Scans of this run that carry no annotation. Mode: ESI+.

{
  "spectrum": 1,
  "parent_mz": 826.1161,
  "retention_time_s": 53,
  "mz": [144.0777, 179.0591, 188.0718, 189.0744, 203.0518, 205.0640, 205.0973, 206.1019, 221.0655, 226.9745, 269.9419, 277.0879, 287.9497, 317.8901, 333.0097, 413.2780, 413.9807, 455.9950, 464.4971, 475.9960, 477.9951, 480.4646, 538.7432, 540.0089, 558.0110, 570.0699, 621.8090, 621.9149, 622.0273, 622.8321, 622.9597, 623.0344, 642.1190, 644.0211, 657.9872, 723.9976],
  "intensity": [29, 30, 100, 27, 91, 43, 173, 27, 27, 23, 22, 23, 29, 31, 26, 31, 41, 31, 35, 29, 23, 27, 26, 80, 47, 23, 24, 28, 1000, 25, 23, 109, 26, 83, 25, 34]
}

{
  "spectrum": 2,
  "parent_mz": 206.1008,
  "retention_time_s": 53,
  "mz": [115.0527, 117.0577, 118.0635, 130.0641, 132.0788, 133.0849, 142.0646, 143.0733, 144.0429, 144.0802, 145.0851, 146.0599, 147.0641, 159.0915, 160.0768, 170.0602, 188.0703, 189.0731, 206.1000],
  "intensity": [20, 23, 124, 12, 67, 12, 47, 66, 10, 134, 28, 371, 49, 91, 10, 65, 1000, 90, 21]
}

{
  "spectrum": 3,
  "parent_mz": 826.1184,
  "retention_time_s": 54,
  "mz": [144.0828, 146.0605, 159.0929, 183.0059, 188.0329, 188.0686, 203.0541, 205.0980, 206.1020, 207.0951, 212.9102, 247.9753, 254.9262, 285.9473, 309.9630, 316.9382, 343.8580, 413.9413, 413.9790, 415.9700, 456.0056, 475.9998, 476.9504, 477.0046, 477.9518, 477.9881, 526.1356, 539.9647, 540.0162, 558.0077, 621.8607, 622.0295, 623.0334, 624.0264, 644.0118, 645.0083],
  "intensity": [14, 18, 15, 12, 18, 195, 30, 261, 44, 19, 13, 17, 17, 17, 16, 15, 20, 13, 23, 13, 13, 30, 15, 19, 18, 27, 12, 15, 38, 19, 15, 1000, 154, 33, 51, 16]
}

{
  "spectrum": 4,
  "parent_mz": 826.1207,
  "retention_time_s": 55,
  "mz": [146.0607, 156.0786, 159.0921, 170.0656, 188.0704, 203.0542, 205.0666, 205.0995, 206.0972, 243.9489, 264.9265, 266.9127, 268.9945, 275.3253, 285.9464, 289.9166, 292.0574, 304.9787, 331.9485, 374.0004, 455.9836, 462.0164, 475.9941, 477.9832, 489.5334, 523.2546, 527.1878, 540.0047, 541.0045, 558.0068, 621.7543, 621.9302, 622.0295, 623.0352, 624.0306, 644.0058],
  "intensity": [35, 13, 21, 17, 228, 27, 17, 277, 62, 17, 15, 16, 13, 13, 19, 15, 16, 15, 20, 15, 22, 16, 25, 15, 14, 15, 14, 38, 16, 28, 14, 23, 1000, 109, 16, 44]
}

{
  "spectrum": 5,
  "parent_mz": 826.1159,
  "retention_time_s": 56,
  "mz": [144.0762, 146.0587, 159.0957, 188.0700, 189.0773, 205.0975, 206.1009, 212.9131, 227.9242, 247.9297, 267.9423, 288.9225, 290.0143, 290.9173, 309.9525, 333.9445, 351.9702, 353.9655, 393.9694, 413.9771, 416.9827, 455.9866, 475.9920, 477.9879, 508.4425, 540.0073, 541.0162, 558.0215, 576.5530, 621.9371, 622.0295, 623.0292, 644.0096, 645.0402],
  "intensity": [18, 55, 16, 225, 12, 186, 31, 17, 12, 13, 22, 19, 11, 13, 15, 10, 15, 24, 12, 14, 11, 13, 20, 19, 12, 65, 12, 33, 10, 23, 1000, 110, 26, 12]
}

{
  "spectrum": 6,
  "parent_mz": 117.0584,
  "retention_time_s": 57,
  "mz": [116.0436, 116.0748, 116.1074, 117.0654],
  "intensity": [311, 1000, 278, 389]
}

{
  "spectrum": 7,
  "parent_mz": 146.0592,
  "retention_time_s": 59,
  "mz": [81.0311, 84.9593, 99.0454, 100.1109, 114.9736, 116.9824, 117.0584, 118.0639, 118.9423, 123.0236, 139.9976, 146.0598],
  "intensity": [70, 85, 82, 68, 59, 76, 110, 501, 62, 68, 54, 1000]
}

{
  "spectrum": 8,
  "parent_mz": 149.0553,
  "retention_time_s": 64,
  "mz": [90.0611, 102.9709, 105.0338, 106.0350, 108.9866, 130.0120, 131.0892, 131.9936, 135.0284, 137.0300, 149.0590],
  "intensity": [87, 63, 180, 112, 52, 66, 74, 55, 63, 68, 1000]
}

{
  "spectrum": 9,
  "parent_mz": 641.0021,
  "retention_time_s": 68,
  "mz": [230.0295, 242.9804, 247.9346, 287.9590, 296.1623, 322.0833, 324.0914, 327.1435, 371.9546, 372.1565, 373.9702, 382.0932, 393.9869, 399.0284, 424.9442, 452.0423, 473.0756, 475.2514, 475.9945, 477.9919, 495.1756, 498.4652, 512.9874, 517.9934, 521.9981, 539.1287, 543.2138, 551.8242, 562.0087, 565.7075, 600.8107, 622.0221, 637.9869, 641.0060],
  "intensity": [174, 165, 174, 223, 273, 281, 190, 207, 190, 264, 157, 248, 157, 174, 149, 174, 157, 132, 132, 240, 198, 182, 132, 264, 149, 264, 165, 165, 149, 256, 223, 190, 289, 1000]
}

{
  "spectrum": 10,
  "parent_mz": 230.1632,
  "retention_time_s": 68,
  "mz": [86.0955, 87.1003, 115.9522, 116.0415, 116.0709, 116.9962, 117.0732, 144.0390, 158.9999, 161.0072, 163.0269, 171.0801, 179.0582, 182.9928, 188.9743, 195.0972, 195.1399, 201.9298, 202.0808, 203.9959, 222.0312],
  "intensity": [344, 59, 18, 37, 1000, 21, 94, 24, 21, 16, 27, 14, 15, 18, 22, 22, 18, 22, 20, 16, 18]
}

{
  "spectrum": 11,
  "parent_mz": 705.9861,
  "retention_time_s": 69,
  "mz": [142.0212, 189.0870, 248.9791, 269.9373, 274.9905, 285.9254, 311.9470, 314.9216, 328.9127, 377.1381, 402.8787, 411.8678, 431.9058, 501.0416, 512.6207, 515.5140, 528.4766, 543.0126, 547.7956, 582.0464, 582.1494, 602.0305, 603.0414, 613.1360, 616.5876, 643.7319, 644.0048, 644.0919, 645.0067, 645.0472, 648.7707, 649.0429, 659.0180, 675.0383, 681.0626, 705.9911],
  "intensity": [53, 88, 53, 48, 53, 69, 53, 75, 45, 75, 85, 48, 64, 59, 72, 61, 80, 48, 45, 75, 53, 64, 64, 51, 77, 67, 1000, 77, 184, 72, 48, 48, 77, 59, 51, 408]
}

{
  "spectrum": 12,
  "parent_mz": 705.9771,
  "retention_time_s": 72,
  "mz": [90.9719, 168.0600, 183.9543, 314.8445, 327.1233, 335.0078, 342.0959, 365.1470, 387.9152, 398.9496, 418.0608, 429.9152, 431.1837, 437.4875, 456.9004, 479.1084, 481.0547, 486.0195, 497.9976, 512.1278, 538.8342, 582.0092, 601.6097, 602.0232, 616.9382, 643.8620, 644.0085, 645.0019, 645.4413, 645.9533, 650.0071, 651.0035, 665.9510, 687.0105, 704.2318, 705.9683],
  "intensity": [89, 50, 71, 77, 109, 53, 104, 56, 80, 121, 68, 77, 53, 71, 127, 80, 80, 53, 56, 62, 62, 118, 80, 109, 59, 74, 1000, 166, 68, 56, 56, 65, 56, 71, 74, 287]
}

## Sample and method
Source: Homo sapiens
Acquired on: impact
Study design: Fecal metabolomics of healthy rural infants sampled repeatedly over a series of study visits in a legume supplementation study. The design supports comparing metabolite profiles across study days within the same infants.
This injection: extract: ethanol-water (9:1); clinical group: healthy; material: feces; time: day 0; method: C18 reverse phase, ESI positive, Maxis Impact HD
Dataset: Malawi Legume Study
MassIVE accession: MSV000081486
